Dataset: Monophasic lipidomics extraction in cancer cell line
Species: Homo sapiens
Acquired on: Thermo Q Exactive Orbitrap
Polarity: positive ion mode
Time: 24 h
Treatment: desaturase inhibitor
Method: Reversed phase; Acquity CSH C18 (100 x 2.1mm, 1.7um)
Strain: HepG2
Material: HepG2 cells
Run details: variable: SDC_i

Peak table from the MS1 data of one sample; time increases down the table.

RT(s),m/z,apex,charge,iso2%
496,859.6285,5.6e5,-,-
497,738.5057,4.1e6,1,-
497,909.6164,2.3e6,-,-
497,847.6858,8.9e5,-,-
498,792.5883,4.1e6,1,-
498,911.5627,3.3e6,1,-
498,605.5429,5.6e5,-,-
499,772.0394,3.1e5,-,-
500,524.5037,5.1e6,1,6
500,506.4932,3.1e6,1,-
500,774.5462,2.1e6,1,-
500,750.5049,9.7e5,-,-
500,611.6104,5.9e5,-,-
500,789.6923,3.1e5,-,-
502,794.5624,4.6e6,1,-
502,716.5574,3.8e6,1,-
502,832.5807,3.2e6,1,-
502,804.5523,2.9e6,1,-
502,601.5196,1.8e6,1,-
502,774.5371,1.5e6,-,-
502,818.6042,1.1e6,1,-
502,354.2848,1.1e6,-,-
502,829.6455,1.0e6,1,32
502,892.5446,9.9e5,1,-
502,884.4785,8.3e5,-,-
502,724.5683,7.7e5,-,-
502,540.5346,7.6e5,1,-
502,601.4942,7.3e5,-,-
502,772.0215,6.6e5,1,-
502,780.4931,6.4e5,-,-
502,916.6010,5.4e5,-,-
502,859.6917,4.9e5,-,-
502,827.5637,4.2e5,-,-
502,816.6246,4.1e5,1,-
503,1014.6375,2.6e6,1,-
503,934.6812,1.4e6,1,-
503,1040.6556,1.1e6,1,-
503,896.6140,5.3e5,-,-
503,878.5829,3.5e5,-,-
503,482.4050,2.6e5,-,-
503,614.4819,2.2e5,-,-
503,419.3156,2.0e5,-,-
504,630.5093,2.8e6,1,12
504,762.5640,2.1e6,1,-
504,860.5409,1.8e6,1,14
504,537.5071,4.5e5,-,-
505,848.6164,1.7e6,1,-
505,928.6336,1.7e6,1,-
505,678.5066,1.7e6,1,-
505,804.6137,1.1e6,1,-
505,769.5926,1.1e6,-,-
505,554.5151,9.8e5,1,-
505,747.6441,9.1e5,-,-
505,888.6404,8.4e5,1,-
505,536.5035,7.5e5,-,-
505,820.6093,3.9e5,-,-
505,479.3927,3.4e5,-,-
505,852.5109,2.9e5,-,-
505,520.5095,2.4e5,-,-
505,771.0673,2.2e5,-,-
506,788.5182,4.7e6,1,-
506,776.5444,4.7e6,1,-
506,836.5411,4.5e6,1,-
506,744.5902,3.6e6,1,-
506,704.5591,3.3e6,1,-
506,742.5715,2.8e6,1,-
506,625.5190,1.1e6,1,-
506,853.6399,8.1e5,-,-
506,746.4798,7.0e5,-,-
506,858.5254,6.2e5,1,-
506,804.4928,4.6e5,-,-
506,867.6562,4.1e5,1,-
506,750.5444,3.2e5,1,-
506,613.5189,3.2e5,-,-
506,393.2903,2.0e5,-,-
507,280.1622,2.6e6,1,-
507,522.5974,1.4e6,1,11
507,908.4757,6.4e5,-,-
507,380.2791,4.7e5,-,-
507,802.5593,3.9e5,-,-
507,492.4050,3.6e5,-,-
507,424.3635,2.6e5,-,-
507,438.3783,2.4e5,-,-
508,794.6041,4.2e6,1,-
508,366.2637,1.5e6,1,-
508,918.6064,1.1e6,1,-
508,478.3892,8.8e5,-,-
508,269.0992,6.9e5,-,-
508,301.1408,5.6e5,-,-
508,798.5249,4.9e5,-,-
508,329.0048,2.7e5,-,-
508,265.1432,2.7e5,-,-
509,768.5899,2.1e6,-,-
509,617.5512,1.1e6,-,-
509,734.5024,8.8e5,-,-
509,937.5747,7.5e5,-,-
509,868.5905,6.4e5,-,-
509,591.5347,6.1e5,1,-
509,734.5155,5.8e5,-,-
509,338.3415,5.3e5,-,-
509,643.5677,3.1e5,-,-
509,538.5195,2.6e5,-,-
509,327.0080,2.5e5,-,-
509,853.5751,2.4e5,-,-
510,714.5876,2.7e6,1,-
510,927.5316,2.0e6,1,-
510,655.5676,2.0e6,1,-
510,886.6337,1.8e6,1,-
510,915.5972,1.7e6,1,-
510,656.5255,7.3e5,-,-
510,703.5735,7.1e5,-,-
510,780.6352,5.6e5,-,-
511,818.5669,5.0e6,1,14
511,907.7021,1.6e6,-,-
511,990.6977,1.6e6,1,-
511,730.5748,1.5e6,-,-
511,920.6203,1.4e6,1,-
511,341.3047,7.8e5,-,-
511,746.6075,7.0e5,-,-
511,948.6595,5.2e5,-,-
511,605.3086,4.4e5,-,-
512,976.6825,2.8e6,1,-
512,785.1644,2.5e6,3,-
512,724.5274,2.0e6,1,-
512,786.1679,1.2e6,2,-
512,915.7116,1.1e6,-,-
512,647.5587,9.2e5,-,-
512,871.6863,8.5e5,1,-
512,674.5141,6.1e5,-,-
512,852.5724,5.0e5,-,-
513,822.5367,9.3e5,1,-
513,780.5930,5.5e5,-,-
513,828.6250,5.4e5,-,-
514,904.5417,1.1e6,-,-
514,706.5734,9.1e5,-,-
515,832.5840,2.4e6,1,-
515,856.5845,2.1e6,-,-
515,579.5363,1.1e6,-,-
515,495.4400,1.0e6,-,-
516,753.5869,4.8e6,1,-
516,617.5495,3.9e6,-,-
516,877.5802,2.5e6,-,-
516,998.6463,2.0e6,-,-
516,958.6394,1.9e6,-,-
516,530.4774,1.6e6,-,-
517,854.5260,4.6e6,1,-
517,750.5413,3.1e6,1,-
517,772.5244,2.3e6,1,-
517,821.6710,1.9e6,-,-
517,770.6060,6.2e5,-,-
518,666.5070,3.3e6,1,-
518,243.0058,1.7e6,-,-
518,242.0558,7.0e5,-,-
518,548.5411,6.1e5,-,-
519,887.5590,1.2e6,-,-
520,880.5460,2.9e6,-,-
521,840.5772,5.7e6,1,-
521,551.5034,1.4e6,-,-
522,864.5704,5.1e6,-,-
523,798.5397,2.8e6,1,-
523,1151.8704,2.5e6,-,-
523,772.0752,2.5e6,-,-
523,875.7176,1.1e6,-,-
524,744.6041,2.6e6,-,-
524,861.7044,1.8e6,-,-
524,891.7142,1.6e6,-,-
524,847.6942,1.3e6,-,-
525,643.5668,2.6e6,-,-
527,908.6667,1.5e6,-,-
528,651.5364,2.7e6,-,-
529,813.6064,4.9e6,-,-
529,601.5190,2.8e6,1,-
529,787.4836,1.7e6,-,-
529,770.6094,6.5e5,-,-
530,787.1661,3.1e6,3,-
530,873.7029,1.2e6,-,-
530,638.6081,8.3e5,-,-
530,593.5517,6.1e5,-,-
531,764.5188,2.7e6,1,-
531,787.0176,2.1e6,-,-
531,786.7406,2.0e6,-,-
531,798.0883,1.4e6,-,-
531,917.7255,1.1e6,-,-
531,556.4954,5.0e5,-,-
531,906.5629,2.7e6,1,-
531,625.6262,2.0e6,1,-
531,824.5596,1.8e6,1,-
531,668.6172,1.5e6,1,-
531,870.6000,1.5e6,-,-
531,848.6101,1.4e6,-,-
531,560.5025,1.1e6,-,-
531,639.6382,8.4e5,-,-
531,899.6645,7.3e5,-,-
531,502.4984,6.6e5,-,-
532,667.5086,1.4e6,-,-
532,582.5569,5.2e5,-,-
533,627.5343,2.8e6,1,-
533,777.5605,1.4e6,-,-
533,855.6611,1.2e6,1,-
533,932.6181,9.5e5,-,-
